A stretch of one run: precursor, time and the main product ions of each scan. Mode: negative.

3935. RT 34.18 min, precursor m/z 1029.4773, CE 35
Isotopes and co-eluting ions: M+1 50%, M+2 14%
{"msms": [[838.4659, 32], [856.5448, 77], [900.5577, 55], [941.4745, 194], [967.5454, 43], [985.4565, 999], [1011.4994, 37]]}

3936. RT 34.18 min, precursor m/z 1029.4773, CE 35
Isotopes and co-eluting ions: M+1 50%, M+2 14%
{"msms": [[856.5270, 71], [857.5226, 36], [900.4526, 55], [941.5338, 165], [942.6146, 88], [967.5604, 49], [985.4850, 999], [986.4580, 466], [1011.4421, 34]]}

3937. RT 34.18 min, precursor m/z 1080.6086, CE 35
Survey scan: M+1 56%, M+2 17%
{"msms": [[848.6083, 83], [849.6240, 36], [866.6650, 73], [1003.6077, 73], [1021.6686, 33], [1033.6418, 158], [1034.5990, 79], [1051.6018, 999], [1052.6200, 376], [1063.5950, 274], [1064.6005, 116]]}

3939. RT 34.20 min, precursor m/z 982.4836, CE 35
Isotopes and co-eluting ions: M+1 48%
{"msms": [[636.4161, 70], [754.5135, 107], [780.3534, 45], [792.4426, 72], [798.5160, 438], [836.5333, 50], [920.5022, 350], [921.5316, 86], [938.4905, 999], [952.5436, 68], [964.4402, 982], [965.4832, 171]]}

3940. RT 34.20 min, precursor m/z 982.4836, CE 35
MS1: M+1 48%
{"msms": [[636.3530, 82], [653.5040, 37], [754.4701, 124], [755.6195, 46], [780.4781, 44], [792.4689, 79], [798.4995, 545], [799.5411, 154], [836.4692, 71], [920.5259, 347], [921.5159, 202], [938.5256, 999], [939.5219, 418], [947.5167, 39], [952.5520, 52], [964.4996, 979], [965.4841, 617], [966.4275, 75]]}

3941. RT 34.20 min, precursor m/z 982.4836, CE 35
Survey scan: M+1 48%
{"msms": [[636.4927, 50], [637.3954, 41], [755.5080, 102], [781.4783, 47], [793.4197, 57], [798.6962, 150], [799.5452, 462], [800.5167, 89], [837.4445, 69], [920.7426, 32], [921.5238, 296], [922.4735, 154], [939.4755, 999], [940.5944, 258], [953.4885, 58], [965.5188, 947], [966.4939, 427], [967.5791, 60]]}

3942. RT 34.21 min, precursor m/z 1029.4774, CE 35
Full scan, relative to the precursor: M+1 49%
{"msms": [[856.5270, 90], [900.4209, 56], [941.4830, 180], [967.5450, 48], [985.4498, 999], [1011.4285, 39]]}

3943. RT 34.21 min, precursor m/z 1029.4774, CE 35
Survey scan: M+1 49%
{"msms": [[856.4984, 71], [857.5282, 33], [900.4620, 56], [941.5366, 162], [942.5959, 79], [967.5483, 41], [985.4946, 999], [986.4791, 479], [1011.4071, 40]]}

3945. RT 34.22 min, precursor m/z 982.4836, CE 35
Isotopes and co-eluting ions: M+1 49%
{"msms": [[637.4501, 70], [754.4742, 40], [755.5170, 88], [781.4886, 36], [793.4774, 53], [798.5046, 114], [799.4938, 415], [800.4381, 117], [837.4661, 57], [921.5386, 315], [922.5026, 154], [938.7614, 92], [939.4991, 887], [940.6422, 274], [953.4938, 73], [965.5035, 999], [966.5182, 485], [967.5225, 60]]}

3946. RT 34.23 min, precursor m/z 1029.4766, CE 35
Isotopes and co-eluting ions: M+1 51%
{"msms": [[838.4816, 32], [839.5001, 32], [856.5159, 67], [857.5560, 74], [900.4231, 51], [901.5181, 49], [941.5116, 137], [942.6063, 196], [967.5331, 36], [968.4968, 55], [985.4985, 820], [986.4889, 999], [1011.4722, 46], [1012.5454, 32]]}

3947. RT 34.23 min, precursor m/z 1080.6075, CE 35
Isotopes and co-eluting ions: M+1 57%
{"msms": [[848.6079, 80], [849.5593, 39], [866.6316, 67], [1003.6736, 63], [1004.6268, 42], [1033.6699, 146], [1034.6021, 75], [1051.6038, 999], [1052.6591, 519], [1063.5835, 260], [1064.6055, 144]]}

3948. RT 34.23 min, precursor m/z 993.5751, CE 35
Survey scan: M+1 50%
{"msms": [[847.6016, 33], [865.6052, 33], [945.5944, 155], [963.6367, 999], [975.5891, 372], [976.6062, 38]]}

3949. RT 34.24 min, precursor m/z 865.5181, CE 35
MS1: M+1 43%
{"msms": [[292.2560, 37], [394.4119, 35], [438.3025, 369], [551.4124, 48], [592.5478, 56], [622.5888, 53], [650.4665, 120], [778.6698, 56], [817.5047, 220], [829.4766, 48], [835.6494, 999], [847.5246, 446]]}

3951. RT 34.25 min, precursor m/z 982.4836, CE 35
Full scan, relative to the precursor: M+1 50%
{"msms": [[636.2278, 46], [637.4741, 74], [755.4945, 111], [781.4619, 49], [793.4880, 54], [798.6791, 150], [799.5206, 408], [800.5916, 93], [837.5229, 74], [921.4869, 339], [922.4659, 181], [938.7927, 91], [939.5315, 894], [940.5265, 299], [953.5039, 69], [965.5254, 999], [966.5024, 449], [967.5282, 49]]}

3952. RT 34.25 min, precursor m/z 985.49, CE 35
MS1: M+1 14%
{"msms": [[638.3728, 54], [755.6688, 50], [756.5565, 73], [782.5782, 42], [794.4746, 40], [799.4938, 134], [800.4813, 432], [801.4330, 84], [838.5513, 52], [922.4387, 324], [923.4916, 195], [940.4486, 999], [941.5878, 281], [948.5209, 38], [954.4996, 64], [966.4954, 959], [967.4854, 514], [968.4302, 74]]}

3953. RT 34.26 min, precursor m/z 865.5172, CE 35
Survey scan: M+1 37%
{"msms": [[283.2481, 45], [292.2849, 47], [438.2951, 294], [551.5325, 52], [592.5132, 75], [622.5612, 64], [650.4472, 95], [778.5939, 42], [791.5961, 33], [817.4716, 176], [829.5690, 40], [835.5400, 999], [847.5388, 514]]}

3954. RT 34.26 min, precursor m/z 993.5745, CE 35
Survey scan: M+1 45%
{"msms": [[847.6249, 32], [945.6035, 144], [963.5878, 999], [975.6444, 391]]}

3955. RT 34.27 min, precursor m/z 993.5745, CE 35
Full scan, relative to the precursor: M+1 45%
{"msms": [[847.6349, 36], [865.5911, 43], [945.6259, 156], [946.6232, 110], [963.6567, 999], [964.6323, 552], [975.6444, 467], [976.5979, 282]]}

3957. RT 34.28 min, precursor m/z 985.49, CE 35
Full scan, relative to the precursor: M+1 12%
{"msms": [[638.5026, 42], [755.5741, 35], [756.5365, 76], [783.5164, 34], [794.4823, 59], [799.6171, 202], [800.5367, 374], [801.5433, 72], [838.4757, 60], [922.3862, 301], [923.5076, 147], [939.7816, 120], [940.5875, 902], [941.5538, 208], [954.5825, 47], [966.5031, 999], [967.5156, 424], [968.5693, 50]]}

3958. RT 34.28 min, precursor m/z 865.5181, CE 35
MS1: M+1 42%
{"msms": [[292.3431, 32], [313.2493, 33], [438.3377, 343], [551.5290, 47], [592.5384, 66], [622.4737, 52], [650.5428, 79], [689.8331, 33], [778.5738, 42], [817.5892, 192], [829.6601, 32], [835.5723, 999], [847.5793, 497], [848.7051, 35]]}

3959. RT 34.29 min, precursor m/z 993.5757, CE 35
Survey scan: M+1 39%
{"msms": [[847.6152, 37], [945.6008, 139], [963.5968, 999], [975.5850, 422], [976.5278, 41]]}

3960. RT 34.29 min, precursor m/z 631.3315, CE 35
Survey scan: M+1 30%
{"msms": [[243.1645, 38], [396.3008, 115], [414.4037, 84], [440.3773, 55], [458.3981, 597], [502.3600, 770], [543.4193, 55], [587.3994, 999], [613.4451, 100]]}

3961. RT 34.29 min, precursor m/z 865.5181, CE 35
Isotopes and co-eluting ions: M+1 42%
{"msms": [[283.1794, 40], [292.2760, 44], [438.3644, 455], [439.4352, 88], [551.3528, 87], [592.6030, 64], [622.5655, 61], [650.4675, 95], [778.5357, 54], [817.5244, 170], [818.5917, 109], [829.5333, 38], [835.5810, 999], [836.6215, 417], [847.5425, 547], [848.5989, 301]]}

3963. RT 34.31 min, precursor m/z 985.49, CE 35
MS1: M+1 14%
{"msms": [[638.5228, 60], [755.5513, 42], [756.4896, 90], [794.5208, 51], [799.5414, 160], [800.5217, 391], [801.4778, 98], [838.4286, 46], [921.6837, 47], [922.5045, 294], [923.5348, 174], [939.8226, 121], [940.5969, 999], [941.6274, 310], [954.5100, 49], [966.5280, 997], [967.5251, 486], [968.5576, 60]]}

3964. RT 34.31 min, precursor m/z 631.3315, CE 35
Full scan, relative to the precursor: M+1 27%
{"msms": [[243.2087, 34], [396.3483, 108], [414.4767, 80], [440.3065, 35], [458.3722, 555], [484.3178, 31], [502.3233, 795], [543.3347, 59], [587.3696, 999], [613.4669, 93]]}

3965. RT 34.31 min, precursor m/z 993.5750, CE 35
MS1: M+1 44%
{"msms": [[865.6198, 31], [945.5833, 135], [946.6145, 112], [963.6204, 999], [964.6040, 544], [975.5916, 447], [976.5996, 246]]}

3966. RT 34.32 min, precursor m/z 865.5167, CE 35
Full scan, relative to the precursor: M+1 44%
{"msms": [[283.0754, 42], [292.2968, 55], [313.1151, 49], [420.3527, 47], [438.3484, 405], [439.3524, 106], [551.4374, 53], [592.4693, 59], [622.4639, 50], [650.5291, 76], [689.5298, 48], [778.6143, 50], [817.5634, 170], [818.6585, 106], [835.5493, 999], [836.5764, 514], [847.5468, 554], [848.5519, 306]]}

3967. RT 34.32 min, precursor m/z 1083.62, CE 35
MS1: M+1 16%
{"msms": [[848.6952, 35], [849.6567, 78], [867.6471, 70], [1004.6675, 76], [1022.4965, 32], [1034.6890, 164], [1035.6553, 71], [1051.9751, 110], [1052.6875, 999], [1053.6213, 291], [1064.6002, 289], [1065.6854, 99]]}

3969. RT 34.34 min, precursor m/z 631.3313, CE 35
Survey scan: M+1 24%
{"msms": [[243.2581, 32], [396.3840, 115], [414.3758, 84], [440.3708, 32], [458.3040, 576], [484.3322, 35], [502.3260, 833], [543.4877, 51], [587.4431, 999], [613.3600, 115]]}

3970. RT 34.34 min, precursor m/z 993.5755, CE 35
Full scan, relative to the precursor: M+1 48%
{"msms": [[847.6071, 32], [945.6091, 131], [946.6367, 98], [963.6346, 999], [964.6321, 505], [975.6136, 412], [976.6260, 208]]}

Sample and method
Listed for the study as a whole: food metagenome, blank sample
Mass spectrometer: LTQ-FT (Thermo Fisher Scientific)
Sample: organism: food metagenome; food: Yogurt
Dataset: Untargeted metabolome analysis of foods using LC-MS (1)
